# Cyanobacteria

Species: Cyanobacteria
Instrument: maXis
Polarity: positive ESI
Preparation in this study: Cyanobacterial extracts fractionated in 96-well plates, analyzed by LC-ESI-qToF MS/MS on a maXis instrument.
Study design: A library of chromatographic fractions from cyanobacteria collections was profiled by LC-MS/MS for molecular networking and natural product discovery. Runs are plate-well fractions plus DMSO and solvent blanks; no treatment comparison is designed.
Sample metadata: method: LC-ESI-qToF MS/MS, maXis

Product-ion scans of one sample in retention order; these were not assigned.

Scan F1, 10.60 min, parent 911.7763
strong (>30%): 158.958 226.950 362.933 494.566 543.534 544.539 657.346 658.358 772.479 864.382 909.646
medium (5-30%): 169.082 489.514 525.524 636.432 662.401 720.604 907.607

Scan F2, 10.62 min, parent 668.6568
strong (>30%): 135.077 161.095 164.919 226.951 274.020 307.134 367.243 370.296 384.261 430.907 469.270 529.375 550.428 650.492 665.422 665.526 666.433 666.649

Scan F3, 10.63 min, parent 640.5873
strong (>30%): 637.429 638.426
medium (5-30%): 117.904 172.118 214.146 367.110 384.235 399.207 431.272 500.925 544.469 607.358 611.441 615.759 632.657 637.516 637.959 638.929

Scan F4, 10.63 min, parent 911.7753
strong (>30%): 80.022 140.026 164.919 226.951 252.967 280.905 303.306 494.562 495.568 507.511 543.528 637.425 657.347 681.397 742.286 772.502 773.496 909.648

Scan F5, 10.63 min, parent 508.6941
strong (>30%): 142.939 170.969 231.061 235.129 239.041 244.889 284.290 284.325 358.140 431.363 439.156 445.307 463.213 505.348 505.447 506.342 506.383
medium (5-30%): 219.170

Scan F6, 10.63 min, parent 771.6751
strong (>30%): 148.925 158.964 226.951 259.147 313.271 362.926 405.254 430.912 498.900 519.402 566.888 611.357 633.378 636.419 637.430 705.414 768.516 769.472

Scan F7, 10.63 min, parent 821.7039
strong (>30%): 131.079 164.919 196.110 217.141 226.951 380.828 428.146 441.315 466.526 519.296 652.506 677.449 753.142 774.990 794.803 802.226 818.581 819.568

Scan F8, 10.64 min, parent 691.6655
strong (>30%): 142.935 193.006 264.165 282.033 288.926 379.187 415.245 480.551 520.273 523.255 605.888 620.400 622.407 650.353 688.402 689.372 689.504 689.922

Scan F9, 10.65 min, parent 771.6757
strong (>30%): 226.949 362.927 430.916 566.887 636.425
medium (5-30%): 152.072 359.316 498.901 519.289 634.883 636.517 637.427 702.870 704.416 706.423 768.538 769.360 769.500

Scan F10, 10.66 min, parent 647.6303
strong (>30%): 144.060 164.917 212.922 218.022 238.949 252.872 273.753 338.280 362.922 417.226 446.804 494.572 530.371 566.502 573.833 611.439 644.488 645.461

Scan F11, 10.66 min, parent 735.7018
strong (>30%): 158.963 164.920 226.948 234.104 262.254 362.920 379.850 392.307 430.922 467.373 488.207 561.440 637.421 669.503 670.488 732.419 732.481 733.554

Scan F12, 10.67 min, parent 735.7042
strong (>30%): 91.054 119.087 153.126 158.961 175.073 226.955 232.903 259.122 281.175 290.256 294.872 421.011 480.534 484.218 658.406 668.505 708.221 733.538

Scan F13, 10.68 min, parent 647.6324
strong (>30%): 107.039 123.045 164.919 175.953 195.928 205.003 232.906 275.197 340.248 426.258 442.876 568.432 579.285 592.972 611.937 639.921 645.479 645.589

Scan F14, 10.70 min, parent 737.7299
strong (>30%): 735.536
medium (5-30%): 164.915 226.120 226.949 266.145 268.116 271.152 290.338 312.853 366.161 378.888 430.904 466.315 494.566 561.459 604.928 668.509 674.285

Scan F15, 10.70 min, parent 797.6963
strong (>30%): 226.950 491.256 493.276 794.546 795.502
medium (5-30%): 128.060 164.916 202.081 235.947 309.227 351.289 368.878 494.284 498.909 545.297 660.795 676.388 741.413

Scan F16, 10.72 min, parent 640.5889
strong (>30%): 637.426 638.486
medium (5-30%): 173.153 190.070 243.175 272.198 301.717 359.257 595.124 604.395 629.444 631.500 636.429 637.495 637.967 638.421 638.705 638.965

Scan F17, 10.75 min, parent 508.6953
strong (>30%): 53.932 163.114 185.153 189.977 194.152 226.944 270.317 284.293 294.127 306.897 435.286 460.373 465.520 471.790 505.388 506.325 506.418 506.558

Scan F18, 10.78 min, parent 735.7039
strong (>30%): 144.933 226.952 301.017 332.184 362.925 385.092 436.321 446.177 453.161 494.564 507.532 522.609 525.602 658.417 669.379 731.597 733.485 733.539

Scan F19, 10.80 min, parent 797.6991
strong (>30%): 660.801 795.506
medium (5-30%): 171.093 226.946 232.906 336.262 368.878 379.012 520.450 521.390 535.443 545.312 661.271 662.774 675.363 793.550 794.533 795.733

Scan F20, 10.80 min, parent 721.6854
strong (>30%): 330.253 347.172 405.249 447.956 548.261 686.945 688.907 718.551 719.474 719.554 719.813 720.003
medium (5-30%): 284.098 426.343 462.532 498.767 590.367 594.470

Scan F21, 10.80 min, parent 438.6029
strong (>30%): 178.994 180.087 214.265 224.200 228.096 242.273 253.882 357.135 389.172 435.328 436.345

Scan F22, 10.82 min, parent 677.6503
strong (>30%): 164.921 232.909 234.907 636.423 637.422 640.445 640.944 641.449 641.954 675.468
medium (5-30%): 158.968 226.948 238.946 264.844 282.854 495.262 673.287 675.594

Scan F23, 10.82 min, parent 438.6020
strong (>30%): 214.254 215.257 253.874 284.303 300.140 303.172 313.243 335.667 357.150 371.160 374.177 381.243 394.355 403.356 406.203 408.271 436.347 436.486

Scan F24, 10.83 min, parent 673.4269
strong (>30%): 142.939 164.919 232.907 640.450 640.951
medium (5-30%): 74.976 234.916 254.955 255.203 271.106 271.224 282.855 311.274 431.991 441.389 636.438 669.468 671.351

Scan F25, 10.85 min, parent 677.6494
strong (>30%): 135.002 164.921 166.914 232.906 420.221 640.439 640.489 640.947 641.433 644.388 675.453 675.548
medium (5-30%): 197.911 218.142 282.866 325.961 422.257 591.374

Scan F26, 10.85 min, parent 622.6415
strong (>30%): 142.939 164.921 340.352 537.295 538.311 619.439 620.389 620.456
medium (5-30%): 95.083 145.098 158.930 166.086 227.175 420.878 499.367 591.292 604.387 620.925

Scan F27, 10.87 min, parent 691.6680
strong (>30%): 111.034 125.934 226.954 249.895 283.844 362.253 362.933 430.921 438.518 494.567 673.404 687.499 688.391 688.524 689.341 689.412 689.426 689.514

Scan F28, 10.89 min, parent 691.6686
strong (>30%): 145.096 171.060 216.919 226.954 228.145 262.119 331.173 420.878 430.909 444.241 490.875 653.584 661.918 688.392 689.244 689.422 689.506 689.537

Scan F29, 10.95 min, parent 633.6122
strong (>30%): 226.950 362.925 430.919
medium (5-30%): 133.087 153.055 158.962 200.895 231.190 276.115 394.205 432.877 438.246 599.896 619.412 630.910 631.388 631.437 631.567

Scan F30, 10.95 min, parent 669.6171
strong (>30%): 142.938 164.919 226.947 232.904 604.393 640.443 666.432 667.446
medium (5-30%): 128.946 174.157 195.174 283.264 305.208 311.289 430.908 640.952 667.513 667.993

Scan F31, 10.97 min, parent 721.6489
strong (>30%): 226.953 235.205 285.241 299.255 304.198 469.277 493.279 515.980 525.826 649.442 678.476 685.437 717.781 718.461 718.816 719.525 719.814 720.002

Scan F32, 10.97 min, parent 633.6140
strong (>30%): 158.963 226.949 362.927 394.198 430.916 631.534
medium (5-30%): 90.980 155.063 173.064 226.875 227.968 278.263 289.129 491.810 498.908 523.246 631.332 631.436

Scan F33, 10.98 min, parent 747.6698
strong (>30%): 110.103 142.945 158.965 164.919 226.956 383.279 404.917 494.568 494.599 495.575 588.504 678.422 709.379 711.388 744.538 744.834 745.498 745.563

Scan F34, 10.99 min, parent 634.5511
strong (>30%): 226.950 362.925 430.915 632.394
medium (5-30%): 158.967 216.172 221.121 241.939 294.929 363.937 394.196 498.894 602.386 614.422 631.448 631.548 632.483 632.521

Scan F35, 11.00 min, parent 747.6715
strong (>30%): 164.919 298.925 300.899 469.276 493.271 495.569 496.294 501.331 522.589 587.466 635.409 680.307 707.380 709.384 710.383 745.482 745.525 745.535

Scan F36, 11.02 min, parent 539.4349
strong (>30%): 142.937
medium (5-30%): 46.972 124.891 125.062 144.938 168.100 263.112 269.297 285.255 303.723 417.259 471.793 490.055 490.831 496.295 507.512 536.578 537.355

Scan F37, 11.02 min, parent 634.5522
strong (>30%): 146.085 156.071 158.963 164.921 226.950 231.185 362.925 394.202 396.219 399.259 405.185 421.248 430.918 498.906 596.899 617.419 631.541 632.392

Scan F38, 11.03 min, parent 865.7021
strong (>30%): 797.515 798.515
medium (5-30%): 121.117 164.916 226.954 259.083 430.934 431.351 495.292 543.285 547.314 615.433 634.877 660.782 799.528 799.588 819.499 863.654

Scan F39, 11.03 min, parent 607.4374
strong (>30%): 164.919
medium (5-30%): 143.094 144.936 182.937 187.915 210.921 250.255 251.251 282.307 283.120 299.296 336.923 594.426 603.444 604.401 604.958 605.398 607.443

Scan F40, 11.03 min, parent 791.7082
strong (>30%): 226.948 247.126 311.259 359.242 438.506 495.296 497.303 543.291 613.491 652.519 721.490 722.499 788.556 789.546
medium (5-30%): 237.223 332.188 604.253 757.046

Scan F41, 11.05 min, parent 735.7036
strong (>30%): 430.909 494.560 517.384 669.973 732.588 733.551
medium (5-30%): 164.917 216.928 251.158 300.902 311.159 327.213 368.324 482.272 495.405 506.352 671.379 704.462

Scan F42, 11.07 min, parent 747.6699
strong (>30%): 131.087 135.116 142.939 164.918 232.907 360.223 377.214 456.315 493.277 494.554 495.294 676.284 701.210 709.376 710.394 745.262 745.489 745.533

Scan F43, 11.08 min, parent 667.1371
strong (>30%): 158.969 164.919 198.136 226.954 246.168 302.722 362.925 389.102 430.918 588.452 623.393 624.293 632.412 658.489 663.451 663.538 664.450 664.588

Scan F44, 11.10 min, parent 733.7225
strong (>30%): 95.083 172.113 226.953 227.950 362.941 430.913 459.322 494.561 494.601 495.570 517.389 580.423 647.922 652.631 666.442 729.995 731.557 733.721

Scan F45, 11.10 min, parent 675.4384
strong (>30%): 164.921 232.907 673.516
medium (5-30%): 142.940 157.062 213.940 238.946 240.943 386.231 438.495 604.398 634.416 636.407 640.434 673.274 673.384 673.418 675.436

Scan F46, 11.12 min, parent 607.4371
strong (>30%): 164.919
medium (5-30%): 142.937 142.966 200.952 210.925 226.948 253.300 270.295 282.317 352.248 395.191 570.373 576.390 578.344 604.399 604.461 605.411 605.512

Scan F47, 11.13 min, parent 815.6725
strong (>30%): 747.496 748.509
medium (5-30%): 127.040 143.090 158.965 164.922 211.057 232.907 259.085 368.882 454.197 469.276 479.045 612.226 654.340 675.289 749.510 813.585

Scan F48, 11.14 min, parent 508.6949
strong (>30%): 121.096 158.971 226.949 237.043 300.000 371.162 382.691 393.345 403.358 439.149 440.154 464.406 471.202 489.686 504.473 505.367 506.566 507.012

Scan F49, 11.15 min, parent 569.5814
strong (>30%): 158.961 178.117 226.948 294.936 319.072 362.923 388.863 415.279 430.914 486.446
medium (5-30%): 90.976 175.147 193.189 254.301 265.961 346.303 562.333 567.181

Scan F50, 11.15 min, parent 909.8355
strong (>30%): 226.950
medium (5-30%): 139.025 158.969 307.264 325.157 328.153 362.931 441.303 443.660 495.585 634.411 634.865 740.494 846.524 874.099 906.630 906.677 907.609

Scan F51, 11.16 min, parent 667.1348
strong (>30%): 149.059 189.063 226.952 233.177 272.698 311.292 317.017 362.930 430.920 431.393 435.362 451.325 594.370 660.941 663.486 664.516 664.931 665.416

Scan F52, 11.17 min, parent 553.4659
strong (>30%): 497.279 498.283
medium (5-30%): 550.628
weak (<5%): 142.937 158.914 253.135 441.215 442.212 496.320 499.284 500.287 515.284 516.285 550.103 550.414 551.065 551.375 551.631

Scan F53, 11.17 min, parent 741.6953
strong (>30%): 164.917 232.907 300.898 655.494 656.497 739.385
medium (5-30%): 185.113 237.117 294.941 304.841 348.149 431.951 507.253 575.385 609.368 675.293 675.350 739.556

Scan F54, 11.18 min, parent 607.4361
strong (>30%): 164.920
medium (5-30%): 126.021 166.918 183.137 189.101 200.961 210.921 282.281 335.257 336.248 350.131 447.364 481.381 493.865 569.457 604.403 604.521 605.405

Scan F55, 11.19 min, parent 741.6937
strong (>30%): 164.919 300.896 655.489 656.493 675.285
medium (5-30%): 232.904 405.854 430.919 545.447 569.451 608.297 609.424 657.516 658.905 673.411 676.297 737.420 739.557

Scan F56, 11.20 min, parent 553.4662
strong (>30%): 497.274 498.280
medium (5-30%): 254.271 255.291 282.323 295.186 379.175 386.315 441.215 499.282 518.848 539.321 550.428 550.622 550.707 551.048 551.635 551.707

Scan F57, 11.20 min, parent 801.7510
strong (>30%): 226.945 797.516 798.533 799.528
medium (5-30%): 103.080 158.963 243.172 251.121 313.176 335.241 362.924 373.085 497.306 501.900 522.597 663.427 702.485 733.548

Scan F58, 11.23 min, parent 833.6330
strong (>30%): 226.954 494.562 702.857 777.550 830.621 831.595
medium (5-30%): 95.089 227.955 335.215 357.165 493.267 522.217 531.476 533.354 653.497 719.609 829.633 831.528

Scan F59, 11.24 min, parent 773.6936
strong (>30%): 226.950 430.910 493.275 498.902 566.885 705.518 771.495 771.653
medium (5-30%): 332.837 362.926 431.917 494.562 521.311 634.422 634.864 702.443 771.392 771.583

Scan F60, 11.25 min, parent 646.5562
strong (>30%): 142.935 147.112 195.057 245.153 252.093 266.158 277.178 291.118 362.925 438.117 438.211 541.838 582.397 605.295 611.428 636.622 643.406 643.547

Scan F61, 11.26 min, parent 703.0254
strong (>30%): 158.962 430.913 498.890 634.407 635.413 669.465 698.986 701.397
medium (5-30%): 171.067 186.121 227.952 333.200 512.382 569.459 670.470 699.507 700.576 701.482

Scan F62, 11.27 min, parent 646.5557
strong (>30%): 136.116 142.941 146.119 158.963 164.924 173.082 208.002 210.926 235.128 375.221 391.310 396.217 408.213 421.206 424.193 573.070 643.412 644.577

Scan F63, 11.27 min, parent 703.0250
strong (>30%): 226.951 256.966 303.143 362.925 427.136 430.917 498.903 569.452 570.459 635.443 636.427 637.418 669.967 670.461 698.966 699.004 699.488 700.605

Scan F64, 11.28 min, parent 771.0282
strong (>30%): 226.951 362.927 430.915 493.276 495.291 498.900 519.297 566.888 767.548 768.540 768.637
medium (5-30%): 119.087 293.148 496.304 522.593 634.879 635.395 769.424

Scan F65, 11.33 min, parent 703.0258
strong (>30%): 226.951 264.268 430.913 520.507 669.956 682.559 698.990 699.487
medium (5-30%): 236.241 265.276 362.928 502.490 634.401 646.568 683.559 699.984 700.506 701.525

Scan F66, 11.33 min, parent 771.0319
strong (>30%): 226.950 362.924 493.272 494.567 498.897 519.293 520.290 634.874 637.445 718.431 767.538 768.545 769.531
medium (5-30%): 158.959 331.181 354.674 496.293 699.015

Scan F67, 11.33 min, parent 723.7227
strong (>30%): 178.163 226.951 438.506 494.567 652.304 652.435 658.633 659.420 660.427 685.437 686.443 687.478 719.763 719.882 720.421 721.470 721.484 721.552

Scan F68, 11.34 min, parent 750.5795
strong (>30%): 709.379 710.380 711.378
medium (5-30%): 494.555 618.397 686.399 693.341 695.350 712.381 713.381 746.571 747.500 748.505
weak (<5%): 151.076 271.321 495.330 495.563 714.256

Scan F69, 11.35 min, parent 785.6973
strong (>30%): 250.140 270.970 509.302 517.277 535.412 537.315 646.396 647.404 650.434 651.435 652.421 718.409 720.425 722.539 723.566 783.132 783.179 783.438

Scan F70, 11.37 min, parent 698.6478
strong (>30%): 226.950 430.916 498.898 566.889 669.456 696.010
medium (5-30%): 362.927 520.508 634.873 636.417 669.961 682.562 683.566 693.761 696.291 696.520 696.569 697.002

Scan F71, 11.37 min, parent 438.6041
strong (>30%): 126.968 135.045 157.091 221.117 227.255 229.270 242.285 305.250 311.276 348.199 371.170 377.761 409.880 436.328 436.431 436.681

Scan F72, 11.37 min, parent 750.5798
strong (>30%): 709.381 710.384 711.382
medium (5-30%): 712.386 747.502 748.505
weak (<5%): 494.568 513.188 519.283 560.449 616.399 693.351 694.352 695.346 711.480 713.388 746.832 747.876

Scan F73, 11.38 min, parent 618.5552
strong (>30%): 616.396
medium (5-30%): 115.851 142.940 148.132 220.048 309.283 350.159 365.177 373.200 379.199 490.406 551.380 583.410 600.412 600.464 602.447 616.511 618.560

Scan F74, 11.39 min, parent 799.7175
strong (>30%): 226.951 299.199 375.167 388.261 388.845 406.214 436.323 480.271 495.323 498.901 542.889 661.440 662.445 663.433 726.961 797.493 797.518 797.526
